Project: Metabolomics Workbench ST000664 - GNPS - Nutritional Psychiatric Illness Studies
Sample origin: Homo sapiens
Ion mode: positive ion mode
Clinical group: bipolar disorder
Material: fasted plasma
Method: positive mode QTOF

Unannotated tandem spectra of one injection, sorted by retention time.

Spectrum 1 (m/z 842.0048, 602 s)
DOMINANT (over 70%): 575.4857; 743.0058; 825.7085. MAJOR (30 to 70%): 184.0717; 544.5479; 549.4830; 576.4836; 597.4973; 783.5245; 783.5594.

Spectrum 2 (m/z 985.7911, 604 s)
DOMINANT (over 70%): 985.7850. MINOR (10 to 30%): 900.7067; 925.6796. TRACE (up to 10%): 59.0634; 195.0354; 196.0417; 903.6748; 903.7288; 926.6711; 927.7261.

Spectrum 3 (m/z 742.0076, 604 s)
DOMINANT (over 70%): 742.0012. MINOR (10 to 30%): 577.8474; 659.9277; 706.6713. TRACE (up to 10%): 341.3018; 342.3089; 439.4120; 440.4095; 467.4110; 576.8475.

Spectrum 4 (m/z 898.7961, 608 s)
DOMINANT (over 70%): 600.5057; 601.5104; 881.7489. MAJOR (30 to 70%): 598.4897; 599.4965; 602.5208; 603.5244. MINOR (10 to 30%): 597.4838; 863.7368. TRACE (up to 10%): 625.5114.

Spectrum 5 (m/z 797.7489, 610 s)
DOMINANT (over 70%): 497.4449; 523.4611; 524.4635; 551.4908; 552.4947. MAJOR (30 to 70%): 496.4373; 498.4478; 522.4561; 579.5234; 580.5243.

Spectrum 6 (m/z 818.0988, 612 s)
DOMINANT (over 70%): 518.5276. MAJOR (30 to 70%): 800.7773. MINOR (10 to 30%): 252.2690; 509.4572; 520.5463; 521.4603; 523.4698; 760.5839. TRACE (up to 10%): 545.4589; 551.5100.

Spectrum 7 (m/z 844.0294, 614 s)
DOMINANT (over 70%): 544.5363; 545.4529; 827.7099. MAJOR (30 to 70%): 523.4789; 544.5607; 547.4785; 549.4767; 571.4645; 826.7966. MINOR (10 to 30%): 605.5543.

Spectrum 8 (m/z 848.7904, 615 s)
DOMINANT (over 70%): 549.4790; 550.4879; 551.4919; 575.4927; 603.5216. MAJOR (30 to 70%): 548.4724; 574.4884; 576.5035; 577.5063; 602.5197.

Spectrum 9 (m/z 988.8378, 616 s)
DOMINANT (over 70%): 988.8261. MAJOR (30 to 70%): 903.7331. MINOR (10 to 30%): 928.6825; 928.7255. TRACE (up to 10%): 116.1093; 575.5063; 884.7565; 906.7388; 929.6797; 929.7135.

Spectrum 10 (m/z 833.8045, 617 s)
DOMINANT (over 70%): 536.4736. MAJOR (30 to 70%): 535.4681; 537.4816; 548.4689; 561.4864; 575.4980; 587.5002; 588.5047. MINOR (10 to 30%): 547.4665; 815.7975.

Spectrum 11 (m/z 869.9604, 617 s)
DOMINANT (over 70%): 572.5647; 811.5900. MAJOR (30 to 70%): 313.2680; 523.4784; 549.4818; 551.4970; 571.4743; 572.5966; 575.5056; 576.5082.

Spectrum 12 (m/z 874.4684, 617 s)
DOMINANT (over 70%): 576.5021; 577.5067; 600.5031; 601.5071. MAJOR (30 to 70%): 574.4876; 575.4957; 578.5177; 579.5211; 857.7439. MINOR (10 to 30%): 599.5005.

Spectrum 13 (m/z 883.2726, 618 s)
DOMINANT (over 70%): 877.7185; 883.2706. MINOR (10 to 30%): 578.8175; 579.8082; 579.8318; 580.8217; 610.8742. TRACE (up to 10%): 581.8312; 597.4802; 611.8629.

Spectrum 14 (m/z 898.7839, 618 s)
DOMINANT (over 70%): 599.4973; 601.5124; 881.7498; 898.7750. MAJOR (30 to 70%): 603.5284. MINOR (10 to 30%): 575.4997; 625.5148; 863.7411. TRACE (up to 10%): 263.2371; 339.2888.

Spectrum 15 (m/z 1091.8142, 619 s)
DOMINANT (over 70%): 237.0833. MINOR (10 to 30%): 195.0355; 1091.8142.

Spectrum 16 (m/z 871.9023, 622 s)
DOMINANT (over 70%): 575.4983; 599.5007. MAJOR (30 to 70%): 573.4842; 576.5024; 577.5151; 598.4875; 854.7296. MINOR (10 to 30%): 551.5002; 574.4875; 855.7363.

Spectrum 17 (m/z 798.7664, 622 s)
DOMINANT (over 70%): 524.4726; 525.4749. MAJOR (30 to 70%): 523.4692; 552.5038; 553.5063. MINOR (10 to 30%): 496.4406; 497.4412; 551.5007; 581.5358. TRACE (up to 10%): 580.5327.

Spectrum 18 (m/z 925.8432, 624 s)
DOMINANT (over 70%): 626.5190; 652.5352; 908.7738. MAJOR (30 to 70%): 577.5154; 578.5193; 604.5352; 625.5167; 628.5349; 651.5320. MINOR (10 to 30%): 576.5032.

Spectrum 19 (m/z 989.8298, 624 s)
DOMINANT (over 70%): 929.7052; 989.8207. MINOR (10 to 30%): 930.7107. TRACE (up to 10%): 59.0632; 549.4852; 575.5030; 904.7310.

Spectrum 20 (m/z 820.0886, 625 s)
DOMINANT (over 70%): 369.3497; 523.4673. MAJOR (30 to 70%): 369.3626; 521.4586; 549.4940; 575.5109; 577.5215; 802.7830. MINOR (10 to 30%): 518.5291; 547.4695.

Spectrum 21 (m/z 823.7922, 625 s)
DOMINANT (over 70%): 524.4724; 550.4878; 578.5187. MAJOR (30 to 70%): 523.4689; 549.4850; 577.5155. MINOR (10 to 30%): 552.5034. TRACE (up to 10%): 522.4572; 551.4996; 606.5497.

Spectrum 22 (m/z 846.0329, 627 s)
DOMINANT (over 70%): 546.5592; 549.4839. MAJOR (30 to 70%): 547.4629; 573.4841; 601.5081; 828.8094. MINOR (10 to 30%): 252.2691; 548.4736; 551.5009; 788.6016.

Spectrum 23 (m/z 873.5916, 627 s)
DOMINANT (over 70%): 576.5024; 600.5018. MAJOR (30 to 70%): 552.5014; 575.5000; 578.5175; 599.4999; 856.7393. MINOR (10 to 30%): 551.4991; 574.4872; 577.5130.

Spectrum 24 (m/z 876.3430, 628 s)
DOMINANT (over 70%): 576.5035; 578.5178; 602.5186. MAJOR (30 to 70%): 575.4999; 577.5109; 579.5216; 601.5155; 603.5228. MINOR (10 to 30%): 858.7568. TRACE (up to 10%): 859.7586.

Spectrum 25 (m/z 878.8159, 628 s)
DOMINANT (over 70%): 578.5123; 579.5187; 580.5255; 604.5257. MAJOR (30 to 70%): 577.5066; 581.5271; 603.5219; 605.5276. MINOR (10 to 30%): 576.5000; 602.5176.

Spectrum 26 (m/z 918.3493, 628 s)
DOMINANT (over 70%): 613.8860. MAJOR (30 to 70%): 612.8809; 614.8942; 918.3415. TRACE (up to 10%): 611.8961.

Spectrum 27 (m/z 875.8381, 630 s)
DOMINANT (over 70%): 575.4990; 576.5023; 578.5171; 601.5140; 602.5179. MAJOR (30 to 70%): 577.5139; 858.7567. MINOR (10 to 30%): 603.5343; 604.5327. TRACE (up to 10%): 263.2377.

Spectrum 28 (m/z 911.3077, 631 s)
DOMINANT (over 70%): 911.3033. MINOR (10 to 30%): 606.8425; 607.8514; 608.8571; 609.8621; 610.8700; 611.8763. TRACE (up to 10%): 601.5153; 603.5301; 612.8814.

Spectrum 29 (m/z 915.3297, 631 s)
DOMINANT (over 70%): 915.3261. MAJOR (30 to 70%): 610.8701; 611.8765; 612.8828. MINOR (10 to 30%): 613.8885. TRACE (up to 10%): 59.0640; 609.8637.

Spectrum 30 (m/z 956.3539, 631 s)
DOMINANT (over 70%): 956.3536. TRACE (up to 10%): 59.0638; 100.1135; 576.5164; 654.5637; 654.5877; 762.5955; 923.3054; 939.8069; 953.2756.

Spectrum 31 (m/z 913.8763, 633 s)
DOMINANT (over 70%): 895.8586. MAJOR (30 to 70%): 592.5356; 609.8616; 610.8712; 611.8767. MINOR (10 to 30%): 591.5323; 612.8800; 614.5176; 626.5169; 896.7657.

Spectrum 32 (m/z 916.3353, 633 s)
DOMINANT (over 70%): 916.3339. MAJOR (30 to 70%): 611.8768; 612.8829. MINOR (10 to 30%): 613.8886. TRACE (up to 10%): 610.8693; 614.8919.

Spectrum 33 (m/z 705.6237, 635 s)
DOMINANT (over 70%): 705.6181. MAJOR (30 to 70%): 59.0629; 369.3478. MINOR (10 to 30%): 184.0735. TRACE (up to 10%): 161.1321; 247.2434; 257.2242; 259.2345; 273.2532; 287.2685.

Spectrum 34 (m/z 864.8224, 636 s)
DOMINANT (over 70%): 564.5013; 565.5078. MAJOR (30 to 70%): 563.4990; 577.5124; 579.5243; 590.5181; 591.5228; 605.5375. MINOR (10 to 30%): 578.5185; 604.5323.

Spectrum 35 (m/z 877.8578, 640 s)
DOMINANT (over 70%): 577.5143; 578.5175; 604.5335. MAJOR (30 to 70%): 603.5297. MINOR (10 to 30%): 575.5011; 576.5043; 579.5308; 580.5326; 860.7733. TRACE (up to 10%): 874.9795.

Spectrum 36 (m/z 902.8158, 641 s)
DOMINANT (over 70%): 603.5291. MAJOR (30 to 70%): 601.5143; 605.5436; 902.8073. MINOR (10 to 30%): 577.5157; 629.5464; 885.7838. TRACE (up to 10%): 265.2529; 575.4998; 899.9103.

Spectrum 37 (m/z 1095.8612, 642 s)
DOMINANT (over 70%): 237.0832. MINOR (10 to 30%): 195.0361. TRACE (up to 10%): 116.9667; 907.7462; 1000.8122; 1030.8090.

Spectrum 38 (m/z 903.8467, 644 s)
DOMINANT (over 70%): 604.5345. MAJOR (30 to 70%): 602.5193; 603.5314; 606.5500. MINOR (10 to 30%): 601.5153; 605.5472; 886.7886. TRACE (up to 10%): 578.5195; 630.5497.

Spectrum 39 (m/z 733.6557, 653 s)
DOMINANT (over 70%): 733.6547. MAJOR (30 to 70%): 369.3481. MINOR (10 to 30%): 59.0629. TRACE (up to 10%): 151.1444; 184.0734; 195.0324; 201.1553; 287.2712; 369.3719; 411.4036.

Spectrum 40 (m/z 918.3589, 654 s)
DOMINANT (over 70%): 613.8880; 918.3484. MINOR (10 to 30%): 603.5316; 605.5445; 619.5622; 631.5640. TRACE (up to 10%): 577.5150; 614.8920; 617.5471; 618.5527.

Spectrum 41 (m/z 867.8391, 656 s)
DOMINANT (over 70%): 566.5175; 580.5326; 594.5509. MAJOR (30 to 70%): 565.5145; 579.5327; 593.5527. MINOR (10 to 30%): 608.5685. TRACE (up to 10%): 552.5084; 622.5882.

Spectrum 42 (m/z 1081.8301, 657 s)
DOMINANT (over 70%): 195.0354; 1081.8207. TRACE (up to 10%): 116.9688; 1021.9381.

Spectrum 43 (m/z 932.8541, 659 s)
DOMINANT (over 70%): 932.8547. MINOR (10 to 30%): 603.5306; 633.5758. TRACE (up to 10%): 604.5368; 605.5406; 630.5494; 631.5604; 632.5667; 635.5911; 659.5901.

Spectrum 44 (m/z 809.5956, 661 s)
DOMINANT (over 70%): 749.5712; 809.5844. MAJOR (30 to 70%): 369.3505. MINOR (10 to 30%): 321.2090; 381.2310. TRACE (up to 10%): 184.0725; 750.5737; 767.5839.

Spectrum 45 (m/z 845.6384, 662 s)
DOMINANT (over 70%): 195.0353. MAJOR (30 to 70%): 845.6379. MINOR (10 to 30%): 787.6024. TRACE (up to 10%): 116.9678; 563.5333.

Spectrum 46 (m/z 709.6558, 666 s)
DOMINANT (over 70%): 709.6541. MAJOR (30 to 70%): 59.0630. MINOR (10 to 30%): 369.3528. TRACE (up to 10%): 133.0870; 195.0360; 369.3670.

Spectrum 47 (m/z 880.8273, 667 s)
DOMINANT (over 70%): 579.5325; 880.8264. MAJOR (30 to 70%): 607.5635.

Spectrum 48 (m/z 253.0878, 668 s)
DOMINANT (over 70%): 195.0361. MAJOR (30 to 70%): 59.0634; 116.9684. MINOR (10 to 30%): 253.0891. TRACE (up to 10%): 134.9793.

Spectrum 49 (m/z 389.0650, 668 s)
DOMINANT (over 70%): 195.0359. MINOR (10 to 30%): 116.9683; 371.0525. TRACE (up to 10%): 389.0625.

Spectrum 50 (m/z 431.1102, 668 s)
DOMINANT (over 70%): 195.0361; 237.0826. MINOR (10 to 30%): 116.9681; 431.1111. TRACE (up to 10%): 134.9781.

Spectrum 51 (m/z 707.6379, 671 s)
DOMINANT (over 70%): 707.6406. MINOR (10 to 30%): 59.0635. TRACE (up to 10%): 184.0761; 592.5718; 630.5442; 647.6144.

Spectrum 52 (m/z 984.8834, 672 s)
DOMINANT (over 70%): 984.8875. MINOR (10 to 30%): 685.6110; 687.6263. TRACE (up to 10%): 599.5046; 601.5117; 603.5308; 683.5895; 689.6461; 711.6306; 967.8613.

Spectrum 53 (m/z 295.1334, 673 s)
DOMINANT (over 70%): 195.0359; 237.0838. MAJOR (30 to 70%): 116.9682. TRACE (up to 10%): 134.9776; 295.1377.

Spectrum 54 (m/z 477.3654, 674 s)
DOMINANT (over 70%): 59.0622; 477.3642. MAJOR (30 to 70%): 195.0346; 460.2826. MINOR (10 to 30%): 237.0771; 238.0822; 283.2228; 459.3520; 460.3250. TRACE (up to 10%): 133.0869.

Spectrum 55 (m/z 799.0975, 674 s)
DOMINANT (over 70%): 411.0453. MAJOR (30 to 70%): 217.0179; 605.0734. MINOR (10 to 30%): 799.0979. TRACE (up to 10%): 587.0601.

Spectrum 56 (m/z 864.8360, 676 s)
DOMINANT (over 70%): 565.5502; 591.5663. MINOR (10 to 30%): 563.5346; 577.5150; 847.8045.

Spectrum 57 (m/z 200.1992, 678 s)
DOMINANT (over 70%): 98.9769; 200.2024. MINOR (10 to 30%): 114.0924. TRACE (up to 10%): 54.9903; 71.9550; 140.0032; 158.9968.

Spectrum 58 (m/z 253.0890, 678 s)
DOMINANT (over 70%): 116.9692; 195.0369. MAJOR (30 to 70%): 59.0640. MINOR (10 to 30%): 253.0892. TRACE (up to 10%): 134.9798.

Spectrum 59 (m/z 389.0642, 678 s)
DOMINANT (over 70%): 195.0372. MINOR (10 to 30%): 116.9689; 371.0549. TRACE (up to 10%): 134.9793; 389.0641.

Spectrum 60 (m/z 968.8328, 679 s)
DOMINANT (over 70%): 968.8429. MAJOR (30 to 70%): 671.5723. MINOR (10 to 30%): 669.6058; 671.6235; 951.8655. TRACE (up to 10%): 599.5001; 601.5165; 603.5193; 623.5759; 695.6089.

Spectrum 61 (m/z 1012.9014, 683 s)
DOMINANT (over 70%): 1012.9102. MINOR (10 to 30%): 713.6360; 715.6603. TRACE (up to 10%): 122.0805; 601.5148; 603.5242; 690.6432; 691.6526; 995.8569; 995.8948.

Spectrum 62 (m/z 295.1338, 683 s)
DOMINANT (over 70%): 195.0361; 237.0834. MAJOR (30 to 70%): 116.9685. TRACE (up to 10%): 134.9783.

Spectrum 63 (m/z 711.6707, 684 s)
DOMINANT (over 70%): 711.6682. MAJOR (30 to 70%): 59.0632. TRACE (up to 10%): 369.3517; 370.3485; 676.6054; 693.6890.

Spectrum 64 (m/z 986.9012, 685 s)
DOMINANT (over 70%): 986.9008. MINOR (10 to 30%): 601.5140; 687.6225; 689.6378. TRACE (up to 10%): 575.4970; 603.5282; 685.6072; 713.6390; 969.8770.

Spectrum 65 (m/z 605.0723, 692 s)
DOMINANT (over 70%): 217.0183; 411.0439. MINOR (10 to 30%): 605.0805.

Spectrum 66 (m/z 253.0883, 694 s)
DOMINANT (over 70%): 116.9687; 195.0363. MAJOR (30 to 70%): 59.0636. MINOR (10 to 30%): 253.0894. TRACE (up to 10%): 134.9792.

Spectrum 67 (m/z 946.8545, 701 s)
DOMINANT (over 70%): 649.5878; 946.8463. MAJOR (30 to 70%): 647.5721. TRACE (up to 10%): 369.3504.

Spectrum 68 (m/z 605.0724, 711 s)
DOMINANT (over 70%): 217.0177; 411.0458. MINOR (10 to 30%): 605.0736.

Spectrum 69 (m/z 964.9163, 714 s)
DOMINANT (over 70%): 964.9172. MAJOR (30 to 70%): 663.6232. MINOR (10 to 30%): 607.5615; 691.6543. TRACE (up to 10%): 551.5004; 579.5308.

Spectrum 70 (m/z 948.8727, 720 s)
DOMINANT (over 70%): 651.6031; 948.8702. MAJOR (30 to 70%): 649.5872. TRACE (up to 10%): 369.3506.

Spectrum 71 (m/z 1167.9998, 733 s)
DOMINANT (over 70%): 429.3699; 1167.9880. MAJOR (30 to 70%): 445.3654. TRACE (up to 10%): 503.4171.

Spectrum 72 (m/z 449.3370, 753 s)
DOMINANT (over 70%): 59.0631; 449.3360. MINOR (10 to 30%): 195.0362. TRACE (up to 10%): 116.9670; 196.0382; 197.0423; 253.0890; 254.0938; 255.0936; 387.0957.

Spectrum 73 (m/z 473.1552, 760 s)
DOMINANT (over 70%): 195.0358; 237.0831. MINOR (10 to 30%): 116.9682; 279.0926; 473.1573.

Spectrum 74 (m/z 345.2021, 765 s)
DOMINANT (over 70%): 262.9821; 328.0822. MAJOR (30 to 70%): 59.0630; 345.1999. MINOR (10 to 30%): 104.9928; 181.0156; 199.0212; 285.0626. TRACE (up to 10%): 180.9808; 263.0175.

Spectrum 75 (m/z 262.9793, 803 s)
DOMINANT (over 70%): 262.9817. MAJOR (30 to 70%): 104.9933. MINOR (10 to 30%): 101.9505; 143.0562; 162.0084; 195.0369; 203.1137; 205.0601. TRACE (up to 10%): 101.0095; 142.9752.

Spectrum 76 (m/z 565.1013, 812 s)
DOMINANT (over 70%): 371.0516. MINOR (10 to 30%): 195.0358; 329.0074. TRACE (up to 10%): 310.9949.

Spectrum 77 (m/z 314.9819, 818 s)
DOMINANT (over 70%): 232.9925; 255.0037; 256.9654. MAJOR (30 to 70%): 59.0628; 116.9695; 149.0600; 284.9641. MINOR (10 to 30%): 98.9753; 254.9654; 254.9790.

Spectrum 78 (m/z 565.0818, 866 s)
DOMINANT (over 70%): 371.0532. MINOR (10 to 30%): 195.0359; 329.0056. TRACE (up to 10%): 310.9955; 565.0810.

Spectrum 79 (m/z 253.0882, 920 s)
DOMINANT (over 70%): 116.9685; 195.0362. MAJOR (30 to 70%): 59.0634. MINOR (10 to 30%): 253.0889. TRACE (up to 10%): 134.9787.

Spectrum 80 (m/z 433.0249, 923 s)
DOMINANT (over 70%): 238.9992. MAJOR (30 to 70%): 433.0274. MINOR (10 to 30%): 195.0361; 217.0185; 239.0887. TRACE (up to 10%): 196.0391; 237.0833; 238.0851; 314.9866; 345.0547.

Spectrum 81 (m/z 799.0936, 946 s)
DOMINANT (over 70%): 411.0445. MAJOR (30 to 70%): 217.0173; 605.0720. MINOR (10 to 30%): 799.0989. TRACE (up to 10%): 587.0555.

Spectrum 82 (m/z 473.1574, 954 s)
DOMINANT (over 70%): 195.0354; 237.0824. MINOR (10 to 30%): 116.9681; 279.0939; 473.1589. TRACE (up to 10%): 390.9739.

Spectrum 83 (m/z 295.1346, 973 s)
DOMINANT (over 70%): 195.0360; 237.0832. MAJOR (30 to 70%): 116.9685. TRACE (up to 10%): 134.9788.

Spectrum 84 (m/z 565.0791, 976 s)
DOMINANT (over 70%): 371.0539. MINOR (10 to 30%): 195.0356; 329.0066; 565.0807. TRACE (up to 10%): 310.9947.

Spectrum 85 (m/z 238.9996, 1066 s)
DOMINANT (over 70%): 239.0002. MINOR (10 to 30%): 116.9688; 163.0752; 180.9795; 197.0420. TRACE (up to 10%): 98.9764; 105.0358; 117.9731; 160.9965; 196.0365.

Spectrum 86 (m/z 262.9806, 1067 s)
DOMINANT (over 70%): 104.9926; 262.9813. MINOR (10 to 30%): 101.0099; 143.0198; 143.0547; 180.9760; 203.0771. TRACE (up to 10%): 82.9985; 101.9513; 203.1123.

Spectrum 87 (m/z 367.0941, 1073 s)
DOMINANT (over 70%): 59.0632; 309.0403; 367.0927. MINOR (10 to 30%): 195.0339. TRACE (up to 10%): 263.0146; 268.8961; 306.8525; 340.0832.

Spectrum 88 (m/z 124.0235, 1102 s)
DOMINANT (over 70%): 82.9992. MAJOR (30 to 70%): 101.0090; 124.0250. MINOR (10 to 30%): 111.0035. TRACE (up to 10%): 80.0521.
